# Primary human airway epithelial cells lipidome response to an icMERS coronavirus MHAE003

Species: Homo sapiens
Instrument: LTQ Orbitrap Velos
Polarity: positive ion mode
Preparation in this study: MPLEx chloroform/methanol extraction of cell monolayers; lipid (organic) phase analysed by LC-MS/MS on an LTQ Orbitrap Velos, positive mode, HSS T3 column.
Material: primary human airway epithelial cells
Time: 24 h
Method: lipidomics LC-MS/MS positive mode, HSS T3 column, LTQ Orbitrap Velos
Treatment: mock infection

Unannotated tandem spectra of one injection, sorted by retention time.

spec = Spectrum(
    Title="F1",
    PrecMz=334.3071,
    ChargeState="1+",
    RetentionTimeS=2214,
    peak_mz=[110.1009,126.1186,139.1206,148.9090,152.1926,200.1189,221.1252,225.2102,238.9531,240.2699,264.2885,288.1637,288.8520,299.2937,304.9437,317.3681],
    rel_int=[16.3,14.0,23.4,20.6,45.7,10.3,10.7,11.6,10.4,15.7,10.9,33.1,17.9,14.9,13.8,100.0]
)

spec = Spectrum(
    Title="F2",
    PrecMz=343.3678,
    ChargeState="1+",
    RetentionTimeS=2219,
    peak_mz=[108.9148,121.9848,123.8963,135.0793,135.8830,149.1859,170.0994,189.0607,220.1131,232.1674,249.0305,299.3133,312.2969,313.7305,325.3269,329.2622],
    rel_int=[6.8,7.8,8.3,11.2,8.0,9.1,8.8,7.6,7.9,19.8,14.0,70.3,100.0,8.5,19.0,7.3]
)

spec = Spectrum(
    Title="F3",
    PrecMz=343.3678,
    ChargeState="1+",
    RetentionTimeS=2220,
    peak_mz=[135.1473,143.0422,175.1649,195.2522,197.2259,203.2431,219.1459,223.1431,238.2466,243.3087,257.2984,273.1766,281.2999,285.3397,287.2302,287.8671,297.6944,300.1879,311.6693,313.2495,315.3868],
    rel_int=[9.8,17.7,13.1,10.3,15.7,60.4,21.0,27.4,15.6,88.7,9.7,53.4,12.9,43.5,100.0,13.7,32.7,40.4,41.9,41.6,30.2]
)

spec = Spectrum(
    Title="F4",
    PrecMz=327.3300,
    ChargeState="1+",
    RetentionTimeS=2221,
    peak_mz=[284.2948,284.3310,285.2980,310.3109],
    rel_int=[56.4,100.0,59.5,12.6]
)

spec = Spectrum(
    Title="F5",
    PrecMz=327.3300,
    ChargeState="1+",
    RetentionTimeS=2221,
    peak_mz=[84.0872,137.0697,149.1794,169.1363,197.1198,201.1908,212.9176,222.8412,227.1845,240.0764,252.2095,254.3142,255.7247,267.7515,280.1693,297.3617,313.7199],
    rel_int=[21.8,24.3,29.1,20.4,72.0,81.9,26.7,35.4,25.4,28.0,42.9,100.0,73.8,74.7,45.0,39.9,26.1]
)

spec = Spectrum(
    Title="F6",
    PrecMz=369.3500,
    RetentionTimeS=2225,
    peak_mz=[109.1378,147.1659,149.1755,175.1518,189.1656,191.1769,201.2391,205.2557,215.2192,243.2337,243.8474,245.2955,247.3135,257.3090,261.3011,295.3481,299.3251,309.2491,313.3597,327.3230,337.3843,352.3810],
    rel_int=[9.5,5.4,21.6,39.5,30.8,8.3,11.7,16.5,22.6,100.0,6.5,14.6,14.6,31.5,7.2,5.7,14.4,9.8,26.1,14.1,8.1,14.6]
)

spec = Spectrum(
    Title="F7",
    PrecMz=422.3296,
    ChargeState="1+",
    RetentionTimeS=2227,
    peak_mz=[366.4293,403.6713,405.4721],
    rel_int=[6.4,5.2,100.0]
)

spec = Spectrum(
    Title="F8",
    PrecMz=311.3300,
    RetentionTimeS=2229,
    peak_mz=[73.0931,163.1708,166.9921,221.8648,245.8127,255.1783,265.2332,270.2253,279.2099,279.8625,294.1883],
    rel_int=[24.5,15.3,52.0,31.6,15.4,64.4,41.4,100.0,24.2,56.0,39.3]
)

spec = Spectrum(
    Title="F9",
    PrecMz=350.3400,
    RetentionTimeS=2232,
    peak_mz=[83.1182,98.1073,109.1452,112.0136,113.0843,138.1052,149.1218,150.1248,164.1931,170.2066,191.1708,196.2519,209.1133,212.2455,234.2827,294.3278,323.3871,332.3728,333.3090,334.1774],
    rel_int=[7.1,93.0,4.9,32.6,4.2,9.3,5.3,4.3,6.7,4.0,11.0,10.9,4.5,5.4,7.0,29.2,9.5,100.0,22.4,4.4]
)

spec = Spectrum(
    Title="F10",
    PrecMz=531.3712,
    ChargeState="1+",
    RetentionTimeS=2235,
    peak_mz=[109.1011,345.1612,401.2236,457.2863,513.3464],
    rel_int=[4.0,7.2,50.7,100.0,6.3]
)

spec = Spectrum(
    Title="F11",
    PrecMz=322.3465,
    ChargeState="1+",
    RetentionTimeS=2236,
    peak_mz=[95.0855,97.1011,109.1010,111.0803,123.1169,220.1082,322.3469],
    rel_int=[1.0,0.8,0.8,1.0,0.6,0.7,100.0]
)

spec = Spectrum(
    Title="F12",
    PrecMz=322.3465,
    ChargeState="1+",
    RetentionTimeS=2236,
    peak_mz=[136.0908,166.1140,193.0201,196.2464,196.9950,214.2371,266.3291,267.1999,305.3559],
    rel_int=[11.9,15.5,20.1,22.7,17.1,27.6,37.2,33.2,100.0]
)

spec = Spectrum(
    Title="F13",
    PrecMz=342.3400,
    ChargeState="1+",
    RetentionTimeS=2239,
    peak_mz=[282.3228,297.3330,299.2118,300.2540,311.3811,312.3765,324.3840,325.3717],
    rel_int=[16.2,6.5,6.4,5.0,100.0,41.1,99.1,16.6]
)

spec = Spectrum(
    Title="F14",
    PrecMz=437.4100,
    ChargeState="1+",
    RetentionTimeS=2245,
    peak_mz=[105.1239,153.1619,154.1208,171.2094,191.2096,324.7075,379.4608,380.4349,381.4490,393.4523,418.7874,420.4712],
    rel_int=[5.0,100.0,12.7,8.3,5.2,4.7,10.2,9.9,40.5,7.9,17.7,25.2]
)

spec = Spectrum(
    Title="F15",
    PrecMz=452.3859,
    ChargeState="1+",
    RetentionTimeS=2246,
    peak_mz=[140.1368,186.1642,317.3241,396.4063,405.4966,406.4509,407.4739,433.5198,435.4655],
    rel_int=[5.1,7.4,4.1,9.4,100.0,6.5,7.3,12.1,29.6]
)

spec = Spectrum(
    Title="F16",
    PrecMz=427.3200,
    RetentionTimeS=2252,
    peak_mz=[129.0641,137.1629,155.1900,185.1907,189.1978,201.2535,203.2566,217.2358,259.2729,269.2868,287.3492,301.3175,315.3677,327.3482,343.3923,366.6685,371.3251,380.6675,381.6877,391.4516,399.4444,410.4549],
    rel_int=[5.3,4.4,7.1,5.5,13.8,4.1,4.1,40.0,7.6,29.6,11.9,15.0,19.4,80.6,9.7,4.3,100.0,5.9,21.2,5.4,10.1,20.9]
)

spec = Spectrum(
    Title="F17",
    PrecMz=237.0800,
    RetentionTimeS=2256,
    peak_mz=[116.9680,134.9785,195.0360,237.0831],
    rel_int=[52.0,8.1,100.0,13.8]
)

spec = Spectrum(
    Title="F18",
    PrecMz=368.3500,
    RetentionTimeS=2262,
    peak_mz=[112.1414,132.1705,135.1324,138.1772,157.1927,185.2275,192.2249,206.0958,228.2910,256.3213,271.1208,272.2724,312.3896,331.6986,351.3619,353.3401],
    rel_int=[87.9,17.1,18.9,20.3,20.5,17.0,28.3,29.5,41.2,45.2,38.7,36.0,100.0,21.7,58.1,25.2]
)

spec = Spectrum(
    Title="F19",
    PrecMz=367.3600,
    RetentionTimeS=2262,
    peak_mz=[97.1257,109.1253,123.1055,137.1722,149.1713,163.1473,181.1875,191.2091,205.2496,241.2823,269.2888,297.3667,309.3812,311.2911,336.3973,349.4306],
    rel_int=[5.2,5.7,10.2,9.1,5.9,4.7,5.6,8.7,4.8,4.7,5.8,6.8,4.8,15.7,6.6,100.0]
)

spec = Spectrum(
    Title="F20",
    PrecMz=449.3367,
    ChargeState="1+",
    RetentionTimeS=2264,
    peak_mz=[123.1477,165.1717,181.2272,223.2755,239.2399,267.2094,375.3225,377.3914,379.3504,392.7733,393.4647,405.4700,407.4953,413.4912],
    rel_int=[74.6,20.7,15.1,14.9,15.2,17.7,30.6,15.6,27.8,34.0,99.5,31.4,37.0,100.0]
)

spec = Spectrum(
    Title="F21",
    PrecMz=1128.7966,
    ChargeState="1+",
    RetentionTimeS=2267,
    peak_mz=[515.6130,557.5988,559.6504,585.6880,601.7067,603.7080,707.6530,1110.8690,1112.0070],
    rel_int=[5.1,5.3,4.5,4.9,4.4,4.4,4.7,13.8,100.0]
)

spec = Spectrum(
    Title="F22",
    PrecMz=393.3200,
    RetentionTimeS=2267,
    peak_mz=[109.1010,123.1167,253.1949,309.2573,337.2525,365.3199],
    rel_int=[5.8,4.3,18.7,100.0,4.2,11.3]
)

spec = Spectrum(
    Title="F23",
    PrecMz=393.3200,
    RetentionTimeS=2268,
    peak_mz=[281.2873,307.3572,309.3118,309.9175,337.3729,365.3905,375.4576,376.3726],
    rel_int=[5.2,4.5,100.0,6.6,9.9,72.7,19.2,17.0]
)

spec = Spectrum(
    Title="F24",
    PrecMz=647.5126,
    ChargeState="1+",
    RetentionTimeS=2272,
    peak_mz=[184.0884,591.4941,629.6932],
    rel_int=[100.0,4.7,15.6]
)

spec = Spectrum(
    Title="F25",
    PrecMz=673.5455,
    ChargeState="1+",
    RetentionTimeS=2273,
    peak_mz=[364.4085,476.5529,502.5752,561.5919,599.8347,613.7194,614.7179,617.4847,654.7130,655.7155],
    rel_int=[7.3,100.0,12.0,31.1,4.2,29.0,8.0,46.3,4.3,8.2]
)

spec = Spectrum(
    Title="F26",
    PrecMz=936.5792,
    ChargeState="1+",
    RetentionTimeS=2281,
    peak_mz=[513.8506,543.5673,673.7134,676.7026,751.7921,794.5983,796.9282,816.7455,822.8179,823.8975,824.8319,838.7229,851.7588,873.9504,878.6327,883.8915,892.6267,901.0212,901.9128,903.0292,918.8944,922.7737],
    rel_int=[12.8,13.8,13.3,29.6,13.1,13.9,17.1,13.4,30.5,60.2,22.2,15.1,68.8,13.0,37.2,14.6,13.2,13.2,25.1,17.4,100.0,12.6]
)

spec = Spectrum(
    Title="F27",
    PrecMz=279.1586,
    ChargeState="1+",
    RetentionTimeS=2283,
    peak_mz=[149.1029,205.1314,205.8454],
    rel_int=[21.1,100.0,15.3]
)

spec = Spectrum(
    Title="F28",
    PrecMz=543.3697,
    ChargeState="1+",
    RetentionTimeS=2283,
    peak_mz=[337.3144,430.7208,431.3974,479.5364,482.6832,483.5211,485.5277,486.5663,487.4240,496.5972,497.6894,498.4915,499.5147,508.4647,524.6591,525.5560,526.3742],
    rel_int=[5.1,6.5,5.7,6.5,5.6,11.6,20.1,11.9,100.0,4.9,12.3,46.1,4.3,4.8,37.6,76.8,16.3]
)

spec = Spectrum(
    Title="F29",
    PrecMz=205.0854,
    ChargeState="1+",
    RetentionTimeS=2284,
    peak_mz=[95.1301,111.0986,121.0804,149.1541,150.1891,161.1111,163.1934,164.0161,178.2079],
    rel_int=[17.6,6.3,7.6,100.0,4.3,8.3,48.5,7.9,6.6]
)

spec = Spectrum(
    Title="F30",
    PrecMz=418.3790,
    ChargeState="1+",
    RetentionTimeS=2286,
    peak_mz=[110.0735,192.0949,208.1560,222.2375,224.2768,233.2169,236.1880,248.9428,334.3484,355.3487,359.3233,373.4184,375.4395,382.6686,390.4466,402.3827],
    rel_int=[17.8,20.9,21.3,19.0,20.6,20.8,42.2,24.3,23.1,36.6,30.6,45.8,28.2,100.0,35.6,22.8]
)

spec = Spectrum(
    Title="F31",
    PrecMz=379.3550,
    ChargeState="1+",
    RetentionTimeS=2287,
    peak_mz=[97.1229,109.1220,141.1528,151.1708,151.8763,153.1735,165.0789,179.1687,207.1759,225.2759,235.2794,281.3300,323.3198,362.2928],
    rel_int=[32.3,64.9,16.7,100.0,17.6,16.1,53.3,50.7,48.3,17.6,51.2,62.3,94.1,68.9]
)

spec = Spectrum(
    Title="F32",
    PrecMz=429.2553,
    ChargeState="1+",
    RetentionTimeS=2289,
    peak_mz=[317.1298,359.0281,373.1927,411.3630,429.2552],
    rel_int=[4.6,1.8,33.6,1.7,100.0]
)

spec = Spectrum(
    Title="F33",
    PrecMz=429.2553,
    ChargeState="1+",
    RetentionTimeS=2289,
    peak_mz=[341.1413,373.3694],
    rel_int=[6.1,100.0]
)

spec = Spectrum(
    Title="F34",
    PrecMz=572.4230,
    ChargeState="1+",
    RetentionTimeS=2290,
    peak_mz=[318.2842,459.3442,460.4592,485.4665,496.9774,498.4125,513.7734,514.5162,515.4345,516.4167,526.6083,528.5649,536.6940,537.6142,553.6708,554.6353,555.5629,563.4681],
    rel_int=[5.6,6.6,7.1,31.2,4.3,8.7,7.5,100.0,30.9,20.3,4.8,4.1,9.4,5.1,30.1,85.2,16.2,9.5]
)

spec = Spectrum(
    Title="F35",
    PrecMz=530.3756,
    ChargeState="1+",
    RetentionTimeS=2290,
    peak_mz=[373.1924,429.2549,485.3178],
    rel_int=[12.3,100.0,19.9]
)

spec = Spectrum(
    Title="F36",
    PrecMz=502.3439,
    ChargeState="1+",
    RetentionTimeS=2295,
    peak_mz=[192.2313,390.4307,410.5005,443.5200,444.5133,445.5183,446.4315,467.5627,484.5516,485.5002],
    rel_int=[10.9,13.3,9.5,5.0,7.8,11.9,37.0,7.5,73.8,100.0]
)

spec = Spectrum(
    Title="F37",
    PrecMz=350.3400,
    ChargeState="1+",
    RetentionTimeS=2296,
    peak_mz=[97.1347,112.1175,125.0869,139.1483,177.8414,210.2406,266.2679,307.3812,319.3394,322.7883],
    rel_int=[4.2,100.0,7.9,4.6,6.2,8.0,32.4,4.7,8.4,6.6]
)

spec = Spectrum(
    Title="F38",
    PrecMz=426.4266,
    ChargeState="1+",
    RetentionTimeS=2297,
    peak_mz=[127.1704,160.1833,258.3195,368.6660,370.4542,379.3578,392.6667,407.7313],
    rel_int=[29.8,5.3,5.4,8.8,100.0,4.9,4.8,8.4]
)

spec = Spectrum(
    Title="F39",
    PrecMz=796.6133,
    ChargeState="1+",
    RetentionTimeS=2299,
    peak_mz=[184.1324,227.9403,271.3248,315.3061,359.4244,403.4537,597.6238,613.7019,655.7092,737.7484,753.6674,762.7667,778.7974,779.8583],
    rel_int=[8.0,100.0,18.6,5.1,25.5,5.2,5.2,4.4,8.2,12.5,5.6,23.6,22.0,33.0]
)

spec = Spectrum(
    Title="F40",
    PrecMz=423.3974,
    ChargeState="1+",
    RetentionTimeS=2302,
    peak_mz=[367.3855,368.0706,405.4244],
    rel_int=[100.0,6.2,27.6]
)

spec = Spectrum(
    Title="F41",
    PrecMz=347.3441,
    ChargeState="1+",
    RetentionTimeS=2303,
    peak_mz=[85.0986,109.1357,135.0529,139.1589,149.1273,151.1616,161.1423,175.1598,179.0918,193.2056,205.2348,207.2224,217.2655,221.2341,233.2800,245.2576,247.2753,249.2683,263.3236,291.3533,319.3834,328.7285],
    rel_int=[11.8,21.9,100.0,9.4,38.2,22.3,98.4,40.6,24.4,23.9,20.5,22.0,27.9,23.6,11.7,26.2,23.5,22.3,19.9,24.5,11.4,17.5]
)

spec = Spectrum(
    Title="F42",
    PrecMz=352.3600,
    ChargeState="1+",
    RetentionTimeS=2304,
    peak_mz=[97.1269,100.0708,113.1547,125.0699,212.2292,282.3533,293.3232,334.4163,335.3586],
    rel_int=[11.6,16.8,5.5,6.0,14.3,8.8,4.7,100.0,17.2]
)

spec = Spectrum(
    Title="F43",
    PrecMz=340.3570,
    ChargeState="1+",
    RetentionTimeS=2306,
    peak_mz=[74.0725,81.0730,97.1162,113.1503,116.0928,136.1750,139.1250,208.2670,243.1259,266.7102,297.8778,305.3727,321.3788,323.3764,324.8835],
    rel_int=[100.0,4.1,16.2,5.4,4.2,6.7,4.5,4.6,11.1,15.3,10.5,5.4,7.8,39.6,4.7]
)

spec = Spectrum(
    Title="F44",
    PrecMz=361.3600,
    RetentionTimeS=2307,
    peak_mz=[135.0857,149.1675,151.1053,163.1720,165.1271,175.1226,177.1409,189.1352,191.2237,205.1956,217.2657,219.2256,221.2686,233.2570,235.2830,245.2252,259.2309,263.3051,287.3261,305.2684,343.3924,344.2269],
    rel_int=[12.9,26.2,6.6,12.7,9.3,5.9,7.4,5.5,6.8,7.2,27.2,11.6,6.8,6.7,5.3,12.9,13.2,7.6,18.9,14.4,100.0,4.9]
)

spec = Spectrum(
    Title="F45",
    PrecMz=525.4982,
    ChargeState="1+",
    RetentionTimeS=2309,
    peak_mz=[123.1163,130.9494,138.1254,149.0597,154.9099,177.9079,183.0626,197.1158,255.1200,296.3311,299.0922,469.2892,506.4925,525.5034],
    rel_int=[7.1,3.7,3.9,5.1,4.4,4.2,5.1,5.3,30.9,9.0,4.3,14.7,4.2,100.0]
)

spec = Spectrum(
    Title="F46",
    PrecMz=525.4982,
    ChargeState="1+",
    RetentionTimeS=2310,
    peak_mz=[224.9351,255.3006,285.3257,407.4641,421.6758,423.8961,435.6706,447.5320,451.5474,460.1756,465.4999,466.5721,467.7227,469.4604,470.1555,479.6951,482.5754,495.6567,506.9236,508.5605,509.3986,510.7816],
    rel_int=[8.2,32.3,8.3,13.5,7.7,8.1,12.1,9.1,11.9,8.0,34.1,12.9,31.4,100.0,12.9,16.4,8.1,16.5,43.8,87.5,11.2,7.7]
)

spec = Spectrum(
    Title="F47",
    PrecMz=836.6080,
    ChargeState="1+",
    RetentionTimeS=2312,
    peak_mz=[199.2316,255.3103,425.4405,443.4948,619.6346,629.8831,635.7248,651.7938,653.7764,694.7498,706.7228,713.8020,734.6775,738.9556,749.8340,759.7069,776.9446,777.7456,778.6224,802.9065,818.7150,819.7733],
    rel_int=[6.0,16.5,6.7,9.2,6.8,5.2,8.3,30.7,19.0,11.7,24.2,5.4,50.4,7.5,17.2,32.8,13.9,100.0,9.3,5.7,59.7,86.5]
)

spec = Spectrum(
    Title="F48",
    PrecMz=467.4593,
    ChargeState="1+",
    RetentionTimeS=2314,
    peak_mz=[99.0889,123.1623,183.1680,197.1586,281.3081,285.3017,325.3988,341.3064,364.7607,365.3814,381.2173,382.3423,391.4785,394.4633,407.4136,408.2887,409.4155,411.3472,424.4915,439.4367,452.5527,458.8482],
    rel_int=[14.9,11.5,9.4,10.8,8.1,7.4,15.0,9.6,7.8,24.2,11.9,8.9,7.1,32.5,25.0,14.3,22.3,100.0,8.2,13.3,11.9,8.0]
)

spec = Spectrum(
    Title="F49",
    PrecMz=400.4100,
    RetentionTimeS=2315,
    peak_mz=[146.1346,191.1991,199.1294,203.2149,273.2452,274.3173,299.2466,300.2715,312.3349,337.3141,340.4118,343.4239,344.3934,345.3105,354.6641,355.4299,383.4711],
    rel_int=[5.8,19.8,7.1,7.5,19.2,12.7,33.5,64.2,9.3,16.6,27.1,7.4,21.2,5.6,9.6,24.8,100.0]
)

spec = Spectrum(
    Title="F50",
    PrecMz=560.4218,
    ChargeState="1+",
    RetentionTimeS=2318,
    peak_mz=[222.2194,308.3665,417.4485,441.4189,442.3708,448.5458,473.4549,474.4080,486.5367,497.3833,498.5491,500.5887,501.6585,502.6766,504.4945,514.5126,515.5013,516.5619,528.5778,541.5730,542.5839,543.5336],
    rel_int=[6.9,7.6,5.3,31.5,22.5,6.1,100.0,5.2,8.3,16.2,11.5,4.4,7.9,23.7,24.0,5.8,93.3,6.1,5.7,87.7,85.7,21.5]
)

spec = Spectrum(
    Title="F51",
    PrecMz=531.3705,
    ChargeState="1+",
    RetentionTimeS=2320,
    peak_mz=[473.4146,474.3434,475.4901,487.7808,513.7672],
    rel_int=[100.0,15.6,9.4,4.4,17.1]
)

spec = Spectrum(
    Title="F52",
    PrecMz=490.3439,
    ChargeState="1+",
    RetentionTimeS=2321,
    peak_mz=[348.6917,352.4362,353.2857,405.4748,416.6873,427.5037,430.5231,434.4292,444.6787,445.7247,447.1481,454.7139,455.4690,458.5195,471.7327,473.5147],
    rel_int=[14.1,14.4,16.5,15.3,13.1,16.4,26.8,19.2,18.5,15.4,16.0,17.2,19.5,35.2,89.6,100.0]
)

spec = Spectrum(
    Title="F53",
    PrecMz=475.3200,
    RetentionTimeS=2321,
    peak_mz=[106.9184,306.1276,344.9837,361.1853,362.1955,363.1982,418.2556,419.2620,427.4583,458.1864],
    rel_int=[7.2,8.8,7.0,18.0,70.8,92.4,25.0,100.0,6.7,5.8]
)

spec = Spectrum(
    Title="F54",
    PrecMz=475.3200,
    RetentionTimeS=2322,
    peak_mz=[362.2766,363.3430,417.3737,418.3910,419.3755,457.5303],
    rel_int=[8.1,6.8,13.7,89.0,100.0,4.3]
)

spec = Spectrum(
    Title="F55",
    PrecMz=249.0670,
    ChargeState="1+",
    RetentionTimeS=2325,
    peak_mz=[72.1062,123.1002,132.8359,147.0448,152.9672,159.1084,165.0202,165.8956,167.1902,175.1666,176.2165,181.1227,182.0433,186.0952,204.0704,207.2329,216.2310,220.1006,239.7707],
    rel_int=[14.1,65.3,64.0,17.9,22.1,26.0,28.5,40.4,15.1,78.2,51.9,15.2,8.8,18.0,11.6,100.0,20.9,22.5,9.6]
)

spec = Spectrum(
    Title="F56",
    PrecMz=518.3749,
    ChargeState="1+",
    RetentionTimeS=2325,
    peak_mz=[182.1535,199.1799,361.1920,362.1955,417.2539,418.2581,474.3204],
    rel_int=[11.6,8.2,23.4,54.3,27.4,100.0,63.3]
)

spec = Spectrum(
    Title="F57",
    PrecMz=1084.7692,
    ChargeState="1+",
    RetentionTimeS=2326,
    peak_mz=[227.2449,255.2980,256.0592,387.4539,1067.9861],
    rel_int=[41.6,100.0,4.5,4.1,19.8]
)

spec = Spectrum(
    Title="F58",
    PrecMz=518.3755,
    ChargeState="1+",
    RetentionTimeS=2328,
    peak_mz=[361.1924,417.2549,473.3175],
    rel_int=[59.7,100.0,52.2]
)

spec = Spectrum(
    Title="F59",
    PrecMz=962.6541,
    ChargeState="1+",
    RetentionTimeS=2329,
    peak_mz=[313.2474,489.5270,490.7746,638.5651,639.7076,661.3029,699.7979,725.2080,756.7983,759.7728,830.6093,849.8865,850.9252,852.2479,861.8110,877.8459,891.9138,902.9680,927.8719,928.8307,944.8711,945.8365],
    rel_int=[14.9,19.2,14.7,13.7,14.3,16.8,15.6,29.2,16.6,21.8,18.9,23.9,27.2,16.4,15.8,14.4,16.9,31.3,15.8,18.7,100.0,75.9]
)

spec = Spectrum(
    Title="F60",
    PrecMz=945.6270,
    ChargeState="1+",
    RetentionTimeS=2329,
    peak_mz=[361.3602,417.4391,473.4773,474.1771],
    rel_int=[26.3,34.0,100.0,7.6]
)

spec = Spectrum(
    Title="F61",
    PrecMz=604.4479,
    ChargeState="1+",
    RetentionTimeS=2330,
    peak_mz=[132.1712,491.5570,492.4645,500.3045,541.8221,542.7967,544.6630,546.6099,547.6444,548.5933,559.6765,568.7291,586.0271,586.7267,587.6985],
    rel_int=[100.0,14.5,27.9,4.3,14.3,5.6,4.3,10.8,10.6,5.0,9.1,5.5,12.8,43.7,14.7]
)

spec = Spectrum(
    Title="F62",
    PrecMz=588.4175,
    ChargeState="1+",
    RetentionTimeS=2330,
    peak_mz=[412.6750,460.9646,472.7988,473.5263,474.5473,476.6662,513.6791,525.6518,528.6934,529.7070,530.5714,531.5569,532.6262,542.7619,543.6375,544.5300,552.6901,554.7840,560.6594,569.7662,570.6529,571.6321],
    rel_int=[13.0,7.1,12.2,100.0,8.3,8.7,8.9,10.8,33.4,19.2,64.5,21.8,17.0,14.5,23.0,15.3,13.1,11.7,8.2,26.3,99.7,23.2]
)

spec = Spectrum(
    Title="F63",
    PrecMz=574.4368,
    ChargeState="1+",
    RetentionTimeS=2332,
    peak_mz=[246.1482,449.4966,462.9254,473.4756,474.4872,475.4919,476.4543,490.8800,500.7106,515.6575,516.5063,517.6581,518.4894,519.4945,528.6743,529.7501,530.7144,539.7435,543.6442,556.6546,557.6440,558.5393],
    rel_int=[4.7,7.4,8.1,21.4,58.1,64.2,28.0,7.0,4.5,16.8,5.7,20.9,34.2,31.8,5.0,14.6,10.0,14.3,6.3,39.6,100.0,7.7]
)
